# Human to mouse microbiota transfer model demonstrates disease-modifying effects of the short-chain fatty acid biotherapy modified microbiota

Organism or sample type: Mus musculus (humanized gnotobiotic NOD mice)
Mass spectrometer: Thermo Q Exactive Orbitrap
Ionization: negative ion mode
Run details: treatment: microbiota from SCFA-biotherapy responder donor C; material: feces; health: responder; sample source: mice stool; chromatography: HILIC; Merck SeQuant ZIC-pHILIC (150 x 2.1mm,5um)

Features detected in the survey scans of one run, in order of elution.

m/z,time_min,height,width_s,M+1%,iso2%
283.5657,9.77,3.8e5,37,-,-
498.1348,9.77,3.3e5,8,-,-
342.1185,9.77,3.2e5,39,-,-
477.1290,9.77,2.5e5,8,-,-
155.0541,9.79,7.6e5,16,-,-
192.0667,9.79,2.6e5,45,-,-
268.0476,9.79,2.5e5,14,-,-
283.0801,9.79,2.3e5,22,-,-
258.0514,9.80,2.0e6,15,14,-
451.0659,9.80,1.8e6,19,20,-
143.0348,9.80,1.0e6,35,-,-
251.1032,9.80,3.7e5,25,-,-
156.0301,9.80,3.7e5,13,-,-
181.0619,9.80,2.6e5,31,-,-
179.0018,9.80,2.4e5,30,-,-
162.0771,9.80,2.4e5,14,-,-
246.0449,9.80,2.3e5,24,-,-
397.1266,9.80,2.2e5,19,-,-
220.0825,9.82,1.6e6,27,-,-
200.0563,9.82,1.5e6,55,-,-
460.1204,9.82,6.7e5,10,-,-
271.0456,9.82,4.3e5,11,-,-
186.9705,9.82,3.9e5,31,-,-
317.1031,9.82,3.9e5,20,-,-
260.0765,9.82,3.6e5,25,-,-
301.0913,9.82,2.3e5,32,-,-
327.0442,9.83,5.2e5,14,-,-
324.0227,9.83,3.9e5,21,-,-
348.0929,9.83,2.6e5,21,-,-
210.9916,9.83,2.6e5,12,-,-
160.0402,9.83,2.5e5,10,-,-
130.0508,9.83,2.5e5,36,-,-
224.0562,9.83,2.1e5,15,-,-
361.1137,9.85,1.4e6,25,17,-
265.0445,9.85,1.3e6,13,-,-
797.1565,9.85,1.2e6,46,-,-
306.0574,9.85,1.2e6,15,-,-
416.1300,9.85,4.4e5,9,-,-
193.0175,9.85,4.3e5,19,-,-
282.0288,9.85,3.9e5,16,-,-
